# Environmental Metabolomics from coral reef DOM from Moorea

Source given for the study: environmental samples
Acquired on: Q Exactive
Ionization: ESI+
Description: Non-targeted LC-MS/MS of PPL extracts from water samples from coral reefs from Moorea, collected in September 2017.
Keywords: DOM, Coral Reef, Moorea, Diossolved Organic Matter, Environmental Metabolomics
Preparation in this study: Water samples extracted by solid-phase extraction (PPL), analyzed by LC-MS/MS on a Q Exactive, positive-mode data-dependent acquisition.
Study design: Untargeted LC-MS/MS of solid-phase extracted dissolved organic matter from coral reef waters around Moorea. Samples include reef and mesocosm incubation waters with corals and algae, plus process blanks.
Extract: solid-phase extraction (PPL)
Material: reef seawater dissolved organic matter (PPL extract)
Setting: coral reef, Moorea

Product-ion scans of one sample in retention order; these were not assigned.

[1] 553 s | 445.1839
Product m/z	rel_int
81.070	8
93.070	20
95.086	11
97.065	8
105.070	9
107.086	17
109.065	18
119.086	17
121.065	16
121.101	10
133.101	16
145.101	8
147.081	8
157.102	8
161.096	9
173.096	20
333.088	8
445.182	100

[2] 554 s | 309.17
Product m/z	rel_int
95.086	4
101.023	14
107.086	5
109.101	2
111.080	2
119.086	4
121.101	6
153.091	5
189.091	2
191.143	3
207.102	9
209.154	4
231.138	5
235.095	3
245.154	5
263.164	5
291.159	4
309.169	100

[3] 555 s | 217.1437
Product m/z	rel_int
79.054	6
81.070	5
83.086	16
93.070	7
97.101	70
107.086	28
111.081	2
125.096	100
135.081	24
153.091	21
157.123	9
171.102	4
185.117	4
203.128	60

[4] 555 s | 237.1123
Product m/z	rel_int
95.086	20
107.086	28
109.101	28
121.101	37
137.096	29
151.112	20
153.055	22
159.117	27
161.133	22
163.112	18
177.128	35
177.164	24
179.143	26
191.106	17
205.123	21
209.117	100
219.175	29
237.110	17

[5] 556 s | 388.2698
Product m/z	rel_int
87.044	4
89.060	100
93.070	8
119.049	4
121.065	83
133.086	75
147.081	22
159.117	4
165.091	52
177.112	15
177.128	40
209.117	18
221.154	55
227.128	11
265.180	12
271.153	4
315.180	68
371.243	77

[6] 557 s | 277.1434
Product m/z	rel_int
81.070	4
119.086	5
133.101	4
149.024	100
157.101	5
161.096	8
171.117	5
175.076	9
175.112	5
179.107	11
199.113	5
203.071	9
203.107	5
217.123	9
245.118	12
259.134	4
259.169	6
277.144	14

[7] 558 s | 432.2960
Product m/z	rel_int
87.044	7
89.060	100
93.070	6
121.065	51
133.086	68
147.081	20
149.096	7
159.117	5
165.091	36
167.107	5
177.112	22
177.128	36
209.117	9
221.154	61
265.180	14
271.152	8
359.207	20
415.269	66

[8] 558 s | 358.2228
Product m/z	rel_int
119.086	5
137.096	6
151.039	5
165.091	91
179.107	24
183.065	13
193.086	8
207.102	71
209.154	7
211.097	6
221.117	8
225.113	100
239.128	11
249.149	8
291.159	16
309.169	60
323.186	15
341.197	12

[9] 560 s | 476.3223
Product m/z	rel_int
87.044	11
89.060	100
121.065	48
133.086	79
147.081	23
149.024	52
149.097	10
165.091	26
177.112	21
177.128	45
207.065	17
209.118	12
221.154	72
235.096	25
265.181	27
293.137	11
441.155	23
459.295	49

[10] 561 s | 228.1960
Product m/z	rel_int
81.070	37
83.086	37
93.070	13
95.086	100
97.065	9
97.101	30
109.101	66
111.081	12
119.086	20
123.117	8
133.101	23
137.096	10
147.117	14
151.148	12
175.148	82
193.159	34
211.170	12
228.196	20

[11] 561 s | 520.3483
Product m/z	rel_int
87.044	18
89.060	100
93.070	8
95.049	7
95.086	7
121.065	41
131.070	7
133.086	68
135.081	14
145.101	9
147.081	26
165.092	19
177.112	20
177.128	33
191.106	7
209.118	7
221.155	70
503.325	26

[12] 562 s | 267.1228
Product m/z	rel_int
85.065	3
87.044	32
105.034	100
145.086	78
163.076	87

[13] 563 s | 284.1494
Product m/z	rel_int
85.065	2
87.044	14
105.034	37
114.092	3
145.086	100
147.117	7
163.076	69
189.128	8
193.123	3
217.123	5
221.154	2
249.149	7
267.123	3

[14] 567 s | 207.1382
Product m/z	rel_int
85.065	44
91.054	6
93.070	8
95.049	17
105.070	9
107.086	57
109.065	5
111.080	9
119.086	11
121.101	12
131.086	12
133.101	6
147.080	6
147.117	23
149.096	100
161.133	7
189.127	14
207.138	23

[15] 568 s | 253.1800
Product m/z	rel_int
85.065	3
95.049	13
95.086	5
105.034	9
109.101	5
113.060	6
119.086	4
133.101	5
137.096	4
147.117	4
163.076	11
179.107	8
197.117	100
203.179	4
221.118	4
221.154	4
235.170	5
253.181	37

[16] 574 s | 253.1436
Product m/z	rel_int
95.049	5
95.086	3
109.101	3
119.086	3
128.125	6
129.128	3
133.101	5
137.060	21
137.096	3
161.096	4
165.055	3
165.091	4
179.107	100
193.123	14
195.138	3
204.168	6
221.118	20
253.143	15

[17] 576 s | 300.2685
Product m/z	rel_int
105.034	21
163.076	61
300.268	100

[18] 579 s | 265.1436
Product m/z	rel_int
115.075	3
121.028	10
143.070	3
149.060	89
177.091	2
205.123	94
233.118	100
233.155	4
265.143	2

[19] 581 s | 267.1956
Product m/z	rel_int
81.070	43
95.086	44
97.101	60
101.023	100
107.086	53
109.101	57
119.086	64
121.101	44
133.101	72
137.096	35
147.117	52
151.112	47
175.112	38
179.107	63
193.122	93
197.117	41
217.195	51
235.133	54

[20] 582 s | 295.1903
Product m/z	rel_int
83.086	50
101.024	45
115.039	95
133.101	47
137.060	37
161.096	36
165.055	36
175.112	69
179.107	100
193.123	87
207.102	61
221.117	81
221.153	59
239.128	42
249.186	42
263.164	70
267.195	77
295.191	52

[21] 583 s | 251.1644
Product m/z	rel_int
139.039	15
177.091	2
195.102	78
233.154	2
251.165	100

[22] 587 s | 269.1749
Product m/z	rel_int
95.086	5
107.086	4
109.101	17
111.080	3
125.096	5
135.081	11
137.096	9
139.076	12
149.133	13
151.148	12
167.143	9
175.148	4
177.128	2
191.143	7
193.159	8
195.138	100
237.149	6
269.174	16

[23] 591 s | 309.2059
Product m/z	rel_int
83.086	15
115.039	100
133.101	27
137.060	33
147.117	12
151.112	14
153.055	14
165.055	40
175.112	23
179.107	29
193.122	92
197.081	16
221.118	59
225.149	13
249.185	24
253.144	30
277.180	14
281.211	60

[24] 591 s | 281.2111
Product m/z	rel_int
83.086	6
87.044	13
95.086	5
115.039	100
119.086	13
133.101	20
137.096	8
147.117	9
151.112	17
161.096	7
175.112	6
179.107	21
193.123	31
207.139	6
211.133	7
221.190	5
225.149	6
281.212	42

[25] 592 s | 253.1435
Product m/z	rel_int
85.029	19
119.086	24
123.080	18
133.101	54
137.060	28
147.117	24
153.055	71
165.055	69
175.112	24
177.128	24
179.086	29
179.107	20
179.143	22
193.122	51
193.158	16
197.081	16
221.118	100
221.153	42

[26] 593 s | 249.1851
Product m/z	rel_int
95.086	7
107.086	9
133.101	10
147.117	11
161.133	7
163.148	14
165.127	7
171.117	9
173.133	11
175.112	8
177.164	7
189.164	11
203.180	14
207.174	7
213.164	35
221.190	6
231.175	20
249.185	100

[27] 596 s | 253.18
Product m/z	rel_int
81.070	5
95.086	6
97.029	7
109.101	4
119.086	6
123.044	7
133.101	7
137.096	4
141.055	40
151.112	4
175.148	7
179.086	7
179.107	20
179.142	5
197.117	100
203.144	5
221.154	12
253.180	19

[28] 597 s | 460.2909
Product m/z	rel_int
87.044	5
89.060	4
117.055	100
121.065	14
131.071	3
133.086	3
147.081	8
161.081	10
165.091	11
177.128	14
209.117	3
221.154	23
265.180	5
387.203	2
443.264	2
460.291	11

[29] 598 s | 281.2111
Product m/z	rel_int
81.070	13
87.044	13
95.086	23
105.070	10
107.086	13
109.101	17
115.039	100
119.086	11
121.101	12
123.117	10
133.101	24
135.080	16
147.117	14
151.112	11
175.112	13
193.122	24
225.149	16
249.149	14

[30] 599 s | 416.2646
Product m/z	rel_int
87.044	4
117.055	100
121.065	15
135.080	3
147.081	5
161.081	8
165.091	10
177.128	11
197.117	4
209.117	6
221.154	13
265.180	4
343.176	5
384.326	2
416.264	5

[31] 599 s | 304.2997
Product m/z	rel_int
91.054	38
212.237	23
304.300	100

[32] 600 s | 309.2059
Product m/z	rel_int
115.039	74
123.044	11
133.101	23
137.060	64
147.117	11
151.112	12
165.055	41
175.112	17
179.107	29
193.122	100
197.081	24
221.118	54
225.149	17
249.185	29
253.144	39
277.180	19
281.211	66
309.205	11

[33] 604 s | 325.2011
Product m/z	rel_int
111.044	6
115.039	3
153.055	9
181.049	6
181.122	3
191.107	6
209.117	100
219.102	3
237.112	86
251.128	3
269.138	18
293.174	7
325.201	4

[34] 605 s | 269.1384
Product m/z	rel_int
95.086	3
111.044	10
115.039	5
125.023	5
125.060	3
153.055	12
157.050	3
163.112	3
181.050	6
181.086	11
181.122	5
191.107	7
209.118	100
213.112	18
219.102	3
237.112	44
251.126	3
269.139	3

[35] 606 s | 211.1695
Product m/z	rel_int
81.070	21
83.086	22
85.065	8
85.101	11
95.049	7
95.086	63
97.101	18
109.065	18
109.101	61
113.060	8
123.081	32
123.117	26
127.076	38
137.096	13
141.091	15
155.107	6
165.164	33
211.169	100

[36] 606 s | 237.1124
Product m/z	rel_int
81.070	4
83.049	5
93.070	5
95.086	5
107.086	5
109.101	5
111.044	21
121.102	6
125.060	7
145.101	5
153.055	22
163.039	5
163.112	8
181.050	9
181.123	13
191.107	20
209.118	100
237.109	13

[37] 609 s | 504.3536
Product m/z	rel_int
87.044	100
89.060	12
121.065	30
131.070	14
135.081	7
147.081	10
163.076	9
165.091	22
207.102	8
209.118	8
233.190	16
247.206	10
251.128	10
271.154	10
275.201	8
277.216	22
319.227	9
363.254	7

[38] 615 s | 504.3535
Product m/z	rel_int
87.044	100
89.060	11
121.065	30
131.070	15
133.086	8
135.081	8
147.081	9
163.076	9
165.091	21
207.102	8
209.118	8
233.190	16
247.206	10
251.128	11
271.154	10
275.201	9
277.216	22
319.227	9

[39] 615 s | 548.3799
Product m/z	rel_int
87.044	100
89.060	11
120.102	6
121.065	24
131.070	12
133.086	9
147.081	9
165.091	17
175.097	5
207.102	5
209.118	7
219.123	4
233.190	16
277.216	25
315.180	5
319.227	7
321.242	6
530.369	5

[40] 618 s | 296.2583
Product m/z	rel_int
79.054	12
81.070	50
83.086	25
93.070	28
95.086	50
107.086	29
109.101	33
121.101	38
123.117	18
135.117	38
137.132	14
149.133	18
153.128	55
170.118	10
233.227	25
243.211	21
261.221	39
279.232	100

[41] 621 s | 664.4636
Product m/z	rel_int
87.044	21
89.060	100
121.065	23
131.071	8
133.086	71
147.081	14
149.096	6
165.091	15
175.097	5
177.113	20
191.107	5
209.118	5
233.190	33
277.216	45
321.243	8
535.311	5
647.438	13
664.464	10

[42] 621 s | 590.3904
Product m/z	rel_int
87.044	51
89.060	17
103.039	100
121.065	18
131.070	22
133.086	14
135.080	6
147.065	12
147.081	9
165.091	16
175.097	18
209.118	6
233.190	20
235.116	7
277.216	30
329.196	6
461.239	10
590.389	10

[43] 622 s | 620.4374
Product m/z	rel_int
87.044	19
89.060	100
121.065	27
131.070	7
133.086	78
147.081	16
149.096	6
165.091	20
175.097	4
177.113	23
191.107	5
209.117	6
233.190	34
277.216	47
321.243	10
491.286	8
603.411	17
620.438	8

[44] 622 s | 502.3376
Product m/z	rel_int
87.044	52
89.060	18
103.039	100
121.065	33
131.070	41
133.086	16
135.080	24
147.065	10
147.080	9
165.091	28
175.097	11
179.107	17
209.117	10
221.117	15
233.190	14
241.143	30
277.216	19
373.186	35

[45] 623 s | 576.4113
Product m/z	rel_int
87.044	15
89.060	100
93.070	4
121.065	32
131.070	6
133.086	73
147.081	16
149.096	6
165.091	25
177.113	22
209.118	10
221.139	5
233.190	33
277.216	46
321.243	9
447.260	15
559.385	24
576.411	9

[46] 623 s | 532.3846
Product m/z	rel_int
87.044	11
89.060	100
121.065	45
133.086	77
147.081	16
149.096	5
165.091	35
177.113	19
191.107	5
209.118	16
221.139	4
233.190	35
277.216	46
315.180	5
321.242	11
403.233	31
515.359	34
532.385	5

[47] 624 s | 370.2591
Product m/z	rel_int
87.044	9
103.039	35
105.070	10
121.065	11
121.101	7
123.081	3
133.065	35
135.081	18
139.076	8
149.060	12
149.096	66
177.091	100
195.102	7
223.097	16
241.107	58
352.300	3

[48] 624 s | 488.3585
Product m/z	rel_int
87.044	8
89.060	100
93.070	7
121.065	65
133.086	73
147.081	15
149.096	4
165.091	50
177.113	21
209.117	18
233.190	32
253.143	3
271.154	6
277.216	45
315.181	6
321.242	6
359.207	72
471.332	41

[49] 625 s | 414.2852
Product m/z	rel_int
87.044	41
89.060	20
103.039	18
121.065	36
133.065	7
133.086	11
135.081	13
149.096	5
153.091	10
159.081	5
161.096	7
165.091	31
209.117	7
221.118	28
239.128	10
271.154	100
285.133	22
383.280	14

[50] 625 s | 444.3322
Product m/z	rel_int
87.044	3
89.060	64
91.054	2
93.070	7
121.065	61
133.086	49
147.081	9
165.091	44
177.113	9
209.118	18
227.128	4
233.190	16
271.154	3
277.216	18
315.180	100
321.243	3
427.306	26

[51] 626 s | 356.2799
Product m/z	rel_int
89.060	24
93.070	6
121.065	60
133.086	16
139.075	6
147.081	3
165.091	48
209.117	3
227.128	100

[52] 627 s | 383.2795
Product m/z	rel_int
87.044	3
89.060	61
91.054	3
93.070	12
119.049	3
121.065	100
133.086	28
147.081	8
165.091	56
177.113	7
183.102	5
209.117	13
227.127	3
233.190	8
271.154	74
277.216	7

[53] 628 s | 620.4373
Product m/z	rel_int
87.044	21
89.060	100
121.065	30
131.070	7
133.086	70
147.081	15
149.096	7
165.091	18
177.113	21
191.107	5
209.118	6
233.190	30
277.216	42
321.243	8
447.349	5
491.284	8
603.412	16
620.434	9

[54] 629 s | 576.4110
Product m/z	rel_int
87.044	17
89.060	100
121.065	38
131.070	6
133.086	75
135.081	4
147.081	15
149.096	7
163.112	4
165.091	23
177.113	21
209.117	9
233.190	31
277.216	48
321.243	8
447.259	16
559.385	22
576.414	8

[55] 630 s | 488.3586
Product m/z	rel_int
87.044	9
89.060	100
93.070	8
121.065	76
133.086	73
135.080	5
147.081	16
149.096	7
165.091	62
177.113	22
209.117	23
233.190	19
271.154	6
277.216	37
315.180	5
321.242	5
359.207	87
471.332	37

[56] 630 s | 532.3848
Product m/z	rel_int
87.044	15
89.060	100
93.070	6
121.065	49
131.070	4
133.086	76
147.081	16
149.096	7
165.091	38
177.113	21
209.117	15
233.190	34
277.216	48
315.180	5
321.243	12
403.233	36
515.359	32
532.385	8

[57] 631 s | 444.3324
Product m/z	rel_int
87.044	4
89.060	63
91.054	2
93.070	6
121.065	66
133.086	49
147.081	9
149.096	3
165.091	43
177.113	8
209.117	19
227.128	5
233.190	14
271.154	3
277.216	16
315.180	100
321.242	3
427.306	27

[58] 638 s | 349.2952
Product m/z	rel_int
85.101	12
89.060	100
107.070	8
133.086	50
151.097	9
177.112	9
195.123	52

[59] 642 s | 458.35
Product m/z	rel_int
85.101	21
87.044	6
89.060	100
93.070	9
121.065	82
133.086	68
135.081	13
147.081	14
149.096	8
163.112	12
165.091	57
177.112	12
209.118	25
227.127	8
247.206	17
291.232	29
315.180	92
441.322	40

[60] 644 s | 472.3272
Product m/z	rel_int
87.044	4
117.055	100
121.065	16
135.080	3
147.080	4
161.081	9
165.091	11
197.117	3
209.117	7
233.190	10
277.216	9
343.176	10
472.327	8

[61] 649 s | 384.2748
Product m/z	rel_int
105.070	2
117.055	100
121.065	7
133.065	5
135.080	4
149.096	11
165.091	3
177.091	11
233.190	2
255.123	46

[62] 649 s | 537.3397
Product m/z	rel_int
281.295	13
282.279	45
299.306	9
537.341	100

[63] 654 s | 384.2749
Product m/z	rel_int
105.070	2
117.055	100
121.065	8
133.065	6
135.081	4
149.096	12
165.091	4
177.091	12
233.190	2
255.123	48

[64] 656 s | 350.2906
Product m/z	rel_int
85.101	11
87.044	7
89.060	10
103.039	3
107.070	4
117.055	100
119.070	7
133.086	2
147.065	3
151.097	9
179.092	33

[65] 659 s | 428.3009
Product m/z	rel_int
87.044	7
117.055	100
121.065	11
133.064	2
135.081	3
147.081	2
161.081	2
165.091	13
221.117	3
233.190	5
277.216	6
299.149	21
317.159	2
428.300	5

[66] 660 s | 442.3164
Product m/z	rel_int
85.101	6
87.044	6
117.055	100
121.065	12
135.081	6
147.080	3
149.096	4
153.091	2
161.081	3
165.091	12
221.118	3
291.232	6
299.149	12
442.314	2

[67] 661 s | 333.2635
Product m/z	rel_int
85.101	6
87.044	9
89.060	8
103.039	3
107.070	5
117.055	100
119.071	6
179.092	11

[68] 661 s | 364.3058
Product m/z	rel_int
85.101	17
87.044	8
89.060	3
103.039	2
107.070	3
117.055	100
119.070	5
147.065	2
179.092	30
347.280	5

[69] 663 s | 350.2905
Product m/z	rel_int
85.101	7
87.044	7
89.060	14
103.039	3
107.070	5
117.055	100
119.070	7
133.086	2
147.065	3
151.097	16
179.092	35

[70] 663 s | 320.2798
Product m/z	rel_int
85.101	45
99.117	5
103.039	30
113.133	3
117.055	100
135.065	58
303.253	18

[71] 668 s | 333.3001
Product m/z	rel_int
85.101	21
89.060	100
95.085	3
97.101	3
107.070	7
117.055	10
133.086	22
151.097	42
161.042	4
175.058	6
189.073	7
217.105	3
231.120	2
273.167	2
283.241	6
301.218	7

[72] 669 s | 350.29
Product m/z	rel_int
85.101	8
87.044	10
89.060	21
103.039	4
107.070	5
117.055	100
119.071	7
133.086	5
147.065	3
151.097	16
179.092	33
192.111	3
251.081	2
318.216	5
333.300	4

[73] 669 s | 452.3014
Product m/z	rel_int
83.086	6
97.101	23
107.086	3
125.096	33
143.107	2
149.023	100
157.122	30
167.034	4

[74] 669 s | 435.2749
Product m/z	rel_int
83.086	6
97.101	23
107.086	3
125.096	34
143.107	2
149.023	100
157.122	26
167.034	4
